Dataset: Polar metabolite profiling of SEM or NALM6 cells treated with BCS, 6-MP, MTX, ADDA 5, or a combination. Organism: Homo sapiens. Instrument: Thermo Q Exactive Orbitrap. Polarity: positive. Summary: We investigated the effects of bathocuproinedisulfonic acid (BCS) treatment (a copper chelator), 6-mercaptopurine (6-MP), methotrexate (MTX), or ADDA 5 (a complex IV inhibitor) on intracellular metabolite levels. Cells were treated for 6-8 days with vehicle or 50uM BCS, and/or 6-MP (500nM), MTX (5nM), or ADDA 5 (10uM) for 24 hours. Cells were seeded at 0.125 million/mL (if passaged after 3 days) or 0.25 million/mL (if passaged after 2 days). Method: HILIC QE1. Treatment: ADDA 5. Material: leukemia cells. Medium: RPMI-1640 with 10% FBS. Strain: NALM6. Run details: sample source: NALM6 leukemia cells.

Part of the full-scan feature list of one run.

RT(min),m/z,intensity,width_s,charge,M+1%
1.04,190.107,5.3e4,13,-,-
1.06,82.052,7.2e5,7,-,-
1.06,72.068,5.5e5,11,-,-
1.06,139.074,3.9e5,12,-,-
1.06,179.027,8.9e4,56,-,-
1.06,169.072,8.5e4,50,-,-
1.06,154.080,7.1e4,23,-,-
1.06,288.114,5.1e4,14,-,-
1.09,682.485,6.9e4,32,-,-
1.09,289.248,6.1e4,23,-,-
1.09,357.171,5.8e4,23,-,-
1.09,245.193,4.9e4,14,-,-
1.09,179.060,4.4e4,26,-,-
1.12,188.128,7.1e4,26,-,-
1.12,247.153,5.3e4,10,-,-
1.12,530.274,4.2e4,13,-,-
1.17,160.071,6.3e4,30,-,-
1.20,121.063,1.1e5,38,-,-
1.20,123.936,5.6e4,15,-,-
1.20,282.142,5.4e4,16,-,-
1.23,163.097,1.5e5,8,-,-
1.23,155.118,5.7e4,13,-,-
1.23,351.160,4.5e4,10,-,-
1.23,344.227,4.2e4,15,-,-
1.25,372.237,7.6e4,77,-,-
1.25,146.056,7.6e4,33,-,-
1.25,200.128,7.1e4,48,-,-
1.25,100.076,6.7e4,19,-,-
1.25,149.055,5.3e4,29,-,-
1.25,154.122,5.2e4,16,-,-
1.28,468.388,6.4e4,36,-,-
1.28,201.086,5.2e4,34,-,-
1.31,445.382,1.1e5,38,-,-
1.31,124.099,1.0e5,11,-,-
1.31,136.050,9.2e4,81,-,-
1.31,168.076,8.4e4,38,-,-
1.33,238.122,6.7e4,20,-,-
1.33,161.095,5.1e4,16,-,-
1.33,196.133,4.5e4,24,-,-
1.39,245.072,9.2e4,41,-,-
1.39,146.980,6.0e4,21,-,-
1.39,424.362,5.9e4,18,-,-
1.39,242.211,5.4e4,36,-,-
1.39,113.034,5.3e4,11,-,-
1.39,72.044,5.0e4,26,-,-
1.39,90.055,4.6e4,18,-,-
1.42,435.219,2.9e5,58,-,-
1.42,485.218,5.6e4,23,-,-
1.42,136.075,5.4e4,38,-,-
1.44,518.255,4.0e5,56,-,-
1.44,438.220,3.5e5,56,-,-
1.44,386.162,2.5e5,24,-,-
1.44,278.120,1.5e5,73,-,-
1.44,298.126,1.3e5,41,-,-
1.44,503.229,1.0e5,26,-,-
1.44,385.203,8.9e4,28,-,-
1.44,160.096,8.1e4,56,-,-
1.44,243.056,7.3e4,36,-,-
1.44,141.029,6.9e4,26,-,-
1.44,144.102,6.7e4,16,-,-
1.44,760.582,6.7e4,31,-,-
1.44,155.106,5.9e4,13,-,-
1.44,240.180,5.8e4,13,-,-
1.44,363.160,5.6e4,29,-,-
1.44,302.245,4.7e4,11,-,-
1.47,270.115,9.0e4,26,-,-
1.47,397.378,6.4e4,11,-,-
1.47,399.177,6.2e4,15,-,-
1.47,160.133,6.0e4,24,-,-
1.47,346.331,6.0e4,29,-,-
1.47,318.190,4.8e4,11,-,-
1.50,126.093,2.6e5,11,-,-
1.50,116.081,1.2e5,26,-,-
1.50,158.092,1.1e5,36,-,-
1.50,147.076,8.2e4,24,-,-
1.50,146.056,7.9e4,15,-,-
1.50,186.087,7.0e4,18,-,-
1.50,225.196,6.4e4,23,-,-
1.50,88.050,6.2e4,11,-,-
1.50,151.050,5.3e4,29,-,-
1.52,124.096,2.3e5,15,-,-
1.52,428.384,1.9e5,54,-,-
1.52,124.104,1.1e5,20,-,-
1.52,123.447,8.8e4,10,-,-
1.52,165.077,8.5e4,11,-,-
1.52,308.167,8.2e4,36,-,-
1.52,154.080,7.9e4,11,-,-
1.52,327.007,7.7e4,24,-,-
1.52,288.114,7.7e4,16,-,-
1.52,432.387,7.0e4,55,-,-
1.52,149.059,6.6e4,11,-,-
1.52,462.209,6.5e4,11,-,-
1.52,356.242,6.3e4,10,-,-
1.52,215.138,6.1e4,41,-,-
1.52,184.133,5.7e4,21,-,-
1.52,247.153,5.0e4,15,-,-
1.52,159.076,4.7e4,33,-,-
1.55,73.076,2.3e5,11,-,-
1.55,461.358,2.2e5,73,-,-
1.55,370.167,1.8e5,37,-,-
1.55,171.087,9.4e4,18,-,-
1.55,305.140,9.4e4,24,-,-
1.55,143.081,8.9e4,33,-,-
1.55,145.060,8.4e4,16,-,-
1.55,131.081,8.0e4,28,-,-
1.55,420.115,7.6e4,23,-,-
1.55,398.178,7.0e4,24,-,-
1.55,130.086,6.7e4,24,-,-
1.58,522.251,1.8e5,42,-,-
1.58,129.065,7.0e4,34,-,-
1.58,143.118,5.2e4,18,-,-
1.61,519.259,1.5e5,56,-,-
1.61,208.169,7.7e4,38,-,-
1.61,123.091,6.6e4,42,-,-
1.61,174.087,6.3e4,39,-,-
1.61,512.414,5.1e4,11,-,-
1.63,234.076,1.0e5,65,-,-
1.63,142.086,7.9e4,74,-,-
1.63,182.092,6.1e4,18,-,-
1.63,195.135,6.0e4,11,-,-
1.63,179.045,5.1e4,28,-,-
1.63,266.172,5.1e4,31,-,-
1.66,164.143,8.8e4,80,-,-
1.66,103.050,8.3e4,58,-,-
1.66,160.071,7.7e4,15,-,-
1.66,181.108,7.1e4,53,-,-
1.66,171.076,6.1e4,18,-,-
1.69,130.159,8.5e4,41,-,-
1.69,252.105,6.8e4,28,-,-
1.69,202.143,6.7e4,18,-,-
1.72,239.148,1.7e5,46,-,-
1.72,178.159,1.4e5,33,-,-
1.72,436.222,1.1e5,83,-,-
1.74,444.379,3.8e5,52,-,-
1.74,138.091,1.4e5,79,-,-
1.74,354.227,1.3e5,79,-,-
1.74,151.096,1.3e5,23,-,-
1.74,412.389,1.3e5,47,-,-
1.74,144.076,1.2e5,49,-,-
1.74,286.248,1.1e5,24,-,-
1.74,242.174,7.8e4,70,-,-
1.74,416.263,7.3e4,42,-,-
1.74,123.100,7.0e4,41,-,-
1.77,537.191,4.1e5,45,1,49
1.77,297.134,3.5e5,107,-,-
1.77,362.157,2.5e5,71,-,-
1.77,314.341,1.2e5,20,-,-
1.77,427.166,1.2e5,41,-,-
1.77,329.112,9.1e4,95,-,-
1.77,289.248,9.0e4,31,-,-
1.77,396.162,8.9e4,29,-,-
1.77,551.169,8.5e4,23,-,-
1.77,395.151,8.4e4,21,-,-
1.80,117.066,3.6e5,154,-,-
1.80,151.021,1.0e5,26,-,-
1.80,128.082,9.1e4,42,-,-
1.82,339.288,7.1e5,11,1,22
1.82,313.273,1.7e5,11,-,-
1.82,211.169,1.5e5,29,-,-
1.82,142.061,1.5e5,46,-,-
1.85,880.588,6.8e5,14,1,55
1.85,625.517,5.6e5,11,1,34
1.85,605.549,5.6e5,11,1,39
1.85,629.548,5.1e5,11,1,44
1.85,776.550,4.5e5,10,-,-
1.85,603.533,4.4e5,11,1,57
1.85,885.366,4.2e5,10,1,59
1.85,918.369,4.0e5,10,1,80
1.85,876.557,4.0e5,11,1,57
1.85,878.569,3.6e5,11,-,-
1.85,778.572,2.8e5,32,-,-
1.85,909.544,2.8e5,8,1,54
1.85,810.524,2.8e5,8,-,-
1.85,885.545,2.7e5,13,1,71
1.85,865.576,2.6e5,10,-,-
1.85,128.070,2.1e5,24,-,-
1.85,443.304,2.1e5,6,-,-
1.85,100.509,1.7e5,8,-,-
1.85,100.508,1.5e5,6,-,-
1.85,209.153,1.3e5,13,-,-
1.88,882.603,5.6e5,13,1,47
1.88,742.535,5.2e5,13,-,-
1.88,760.511,4.1e5,10,-,-
1.88,682.362,3.5e5,6,-,-
1.88,943.418,2.7e5,10,-,-
1.88,786.524,2.6e5,10,-,-
1.88,901.342,2.2e5,6,-,-
1.88,819.605,2.2e5,8,-,-
1.88,575.502,2.0e5,11,-,-
1.88,150.127,1.9e5,52,-,-
1.88,484.253,1.2e5,18,-,-
1.88,282.115,1.2e5,39,-,-
1.90,820.619,6.5e5,11,1,62
1.90,538.518,5.2e5,10,-,-
1.90,822.634,4.9e5,10,1,47
1.90,695.356,4.7e5,11,-,-
1.90,742.572,4.6e5,18,1,42
1.90,818.636,4.3e5,16,-,-
1.90,716.521,4.0e5,18,-,-
1.90,672.269,2.6e5,8,-,-
1.90,90.064,2.1e5,8,-,-
1.90,311.257,1.7e5,10,-,-
1.90,863.562,1.6e5,10,-,-
1.93,774.634,7.2e5,18,1,45
1.93,87.399,7.0e5,16,-,-
1.93,84.620,6.8e5,16,-,-
1.93,740.521,6.8e5,18,1,54
1.93,796.581,6.3e5,18,1,53
1.93,466.174,6.3e5,10,-,-
1.93,81.393,6.0e5,14,-,-
1.93,692.557,5.2e5,18,1,59
1.93,794.566,5.2e5,10,-,-
1.93,84.285,5.2e5,14,-,-
1.93,87.398,5.1e5,16,-,-
1.93,720.550,5.0e5,14,1,57
1.93,84.619,4.9e5,16,-,-
1.93,502.039,4.8e5,13,-,-
1.93,609.506,4.7e5,21,-,-
1.93,472.339,4.5e5,11,-,-
1.93,408.007,3.9e5,10,-,-
1.93,453.367,3.9e5,13,-,-
1.93,86.951,3.7e5,14,-,-
1.93,90.066,3.5e5,22,-,-
1.93,84.283,3.5e5,16,-,-
1.93,804.552,3.5e5,18,-,-
1.93,700.571,3.5e5,18,-,-
1.93,462.966,3.5e5,10,-,-
1.93,81.506,3.4e5,16,-,-
1.93,87.511,3.3e5,18,-,-
1.93,89.842,3.3e5,14,-,-
1.93,101.034,3.2e5,24,-,-
1.93,449.148,3.1e5,10,-,-
1.93,780.587,3.1e5,18,-,-
1.93,862.625,3.1e5,19,-,-
1.93,406.999,3.0e5,6,-,-
1.93,800.614,3.0e5,11,-,-
1.93,86.950,2.8e5,10,-,-
1.93,87.509,2.5e5,13,-,-
1.93,89.840,2.3e5,13,-,-
1.93,81.504,2.3e5,22,-,-
1.93,802.593,2.2e5,6,-,-
1.93,354.336,2.1e5,18,-,-
1.93,238.089,2.1e5,74,-,-
1.93,84.396,2.1e5,11,-,-
1.93,81.617,1.7e5,6,-,-
1.93,90.177,1.5e5,6,-,-
1.93,520.508,1.5e5,6,-,-
1.93,738.504,1.4e5,6,-,-
1.93,85.397,1.3e5,6,-,-
1.96,299.161,7.6e5,10,-,-
1.96,470.068,6.7e5,16,-,-
1.96,754.536,5.5e5,18,1,47
1.96,818.603,4.3e5,11,-,-
1.96,607.490,4.2e5,19,-,-
1.96,860.612,4.2e5,16,-,-
1.96,342.190,4.1e5,13,-,-
1.96,78.174,3.7e5,14,-,-
1.96,450.306,3.7e5,10,-,-
1.96,293.174,3.2e5,10,-,-
1.96,785.650,3.1e5,18,-,-
1.96,811.665,2.9e5,34,-,-
1.96,336.325,2.7e5,27,-,-
1.96,87.175,2.4e5,11,-,-
1.96,78.173,2.4e5,19,-,-
1.96,409.280,2.3e5,8,-,-
1.96,239.138,2.2e5,44,-,-
1.96,729.588,2.2e5,11,-,-
1.96,680.521,2.0e5,13,-,-
1.96,89.953,1.8e5,8,-,-
1.96,280.099,1.7e5,18,-,-
1.96,822.598,1.4e5,10,-,-
1.98,85.076,6.6e5,29,-,-
1.98,99.055,6.3e5,8,-,-
1.98,163.097,5.8e5,16,-,-
1.98,209.117,4.9e5,10,-,-
1.98,295.190,4.4e5,8,-,-
1.98,237.111,4.3e5,10,-,-
1.98,221.117,4.1e5,10,-,-
1.98,731.604,4.1e5,19,-,-
1.98,119.085,3.9e5,66,-,-
1.98,255.122,3.7e5,10,-,-
1.98,126.102,3.6e5,16,-,-
1.98,87.091,3.5e5,8,-,-
1.98,103.086,3.4e5,29,-,-
1.98,556.440,3.0e5,13,-,-
1.98,115.075,2.9e5,13,-,-
1.98,193.122,2.7e5,16,-,-
1.98,678.505,2.3e5,8,-,-
1.98,774.562,1.9e5,13,-,-
1.98,539.521,1.6e5,10,-,-
1.98,728.520,1.6e5,10,-,-
2.01,501.114,2.2e5,11,-,-
2.01,330.263,1.6e5,11,-,-
2.04,327.007,7.6e5,10,-,-
2.04,502.291,7.4e5,11,-,-
2.04,329.004,7.3e5,8,-,-
2.04,532.083,5.6e5,10,-,-
2.04,343.187,5.4e5,8,-,-
2.04,689.557,4.7e5,14,-,-
2.04,675.542,4.7e5,16,-,-
2.04,352.320,4.6e5,19,-,-
2.04,482.323,3.9e5,14,-,-
2.04,272.221,3.9e5,8,-,-
2.04,294.227,3.5e5,13,-,-
2.04,254.211,3.5e5,11,-,-
2.04,378.986,3.4e5,8,-,-
2.04,473.083,3.4e5,10,-,-
2.04,312.325,3.2e5,13,-,-
2.04,600.466,3.1e5,13,-,-
2.04,424.362,2.9e5,11,-,-
2.04,255.158,2.8e5,8,-,-
2.04,512.415,2.8e5,13,-,-
2.04,650.437,2.8e5,14,-,-
2.04,322.294,2.6e5,6,-,-
2.04,240.195,2.5e5,6,-,-
2.04,380.336,2.5e5,6,-,-
2.04,787.664,2.4e5,8,-,-
2.04,354.248,2.4e5,6,-,-
2.04,251.200,2.2e5,11,-,-
2.06,118.065,7.9e5,16,-,-
2.06,384.295,7.6e5,8,-,-
2.06,332.148,7.4e5,10,-,-
2.06,293.195,7.0e5,6,-,-
2.06,209.153,5.6e5,13,-,-
2.06,277.200,5.5e5,8,-,-
2.06,814.685,5.1e5,22,1,47
2.06,163.148,4.4e5,11,-,-
2.06,546.354,4.4e5,8,-,-
2.06,195.138,4.3e5,10,-,-
2.06,208.169,4.2e5,11,-,-
2.06,387.192,4.0e5,10,-,-
2.06,356.014,4.0e5,8,-,-
2.06,690.540,3.6e5,16,-,-
2.06,468.388,3.6e5,14,-,-
2.06,279.179,3.2e5,6,-,-
2.06,258.206,3.1e5,6,-,-
2.06,288.252,3.0e5,11,-,-
2.06,332.069,3.0e5,6,-,-
2.06,502.242,2.9e5,24,-,-
2.06,570.354,2.9e5,10,-,-
2.06,237.184,2.9e5,8,-,-
2.06,307.110,2.8e5,8,-,-
2.06,227.163,2.8e5,8,-,-
2.06,526.292,2.6e5,10,-,-
2.06,147.080,2.6e5,32,-,-
2.06,401.340,2.5e5,13,-,-
2.06,412.389,2.4e5,11,-,-
2.06,213.148,2.3e5,10,-,-
2.06,283.189,2.2e5,10,-,-
2.06,286.237,2.1e5,8,-,-
2.06,732.586,2.0e5,6,-,-
2.06,354.226,1.8e5,11,-,-
2.06,819.640,1.6e5,26,-,-
2.09,114.066,5.4e5,37,-,-
2.09,124.123,5.4e5,16,-,-
2.09,266.172,5.3e5,8,-,-
2.09,250.062,4.3e5,8,-,-
2.09,369.350,3.8e5,26,-,-
2.09,378.075,2.9e5,10,-,-
2.09,234.148,2.2e5,74,-,-
2.09,151.097,1.9e5,13,-,-
2.09,137.096,1.9e5,13,-,-
2.12,112.050,6.2e5,32,-,-
2.12,608.384,6.2e5,8,-,-
2.12,403.123,5.3e5,8,-,-
2.12,318.053,3.9e5,10,-,-
2.12,269.137,3.9e5,11,-,-
2.12,181.158,3.4e5,8,-,-
2.12,461.206,3.2e5,10,-,-
2.12,193.158,3.1e5,19,-,-
2.12,260.185,3.0e5,13,-,-
2.12,225.195,3.0e5,10,-,-
2.12,211.169,2.9e5,18,-,-
2.12,276.195,2.5e5,27,-,-
2.12,286.200,2.4e5,8,-,-
2.12,121.101,2.3e5,14,-,-
2.12,225.148,2.0e5,8,-,-
2.12,254.107,2.0e5,10,-,-
2.14,370.304,7.1e5,19,-,-
2.14,76.039,6.9e5,29,-,-
2.14,214.180,5.2e5,29,-,-
2.14,494.323,5.0e5,13,-,-
2.14,242.174,4.7e5,13,-,-
2.14,167.106,3.3e5,11,-,-
2.14,400.246,2.9e5,22,-,-
2.14,431.101,2.9e5,6,-,-
2.14,184.169,2.7e5,16,-,-
2.14,482.359,2.5e5,10,-,-
2.14,211.132,2.4e5,8,-,-
2.14,413.021,2.3e5,14,-,-
2.14,102.091,2.2e5,80,-,-
2.14,170.092,1.9e5,22,-,-
2.17,122.071,6.3e5,29,-,-
2.17,368.036,6.1e5,8,-,-
2.17,445.050,4.7e5,10,-,-
2.17,112.087,4.5e5,14,-,-
2.17,192.138,4.2e5,11,-,-
2.17,370.235,4.1e5,16,-,-
2.17,330.053,4.0e5,14,-,-
2.17,236.047,4.0e5,6,-,-
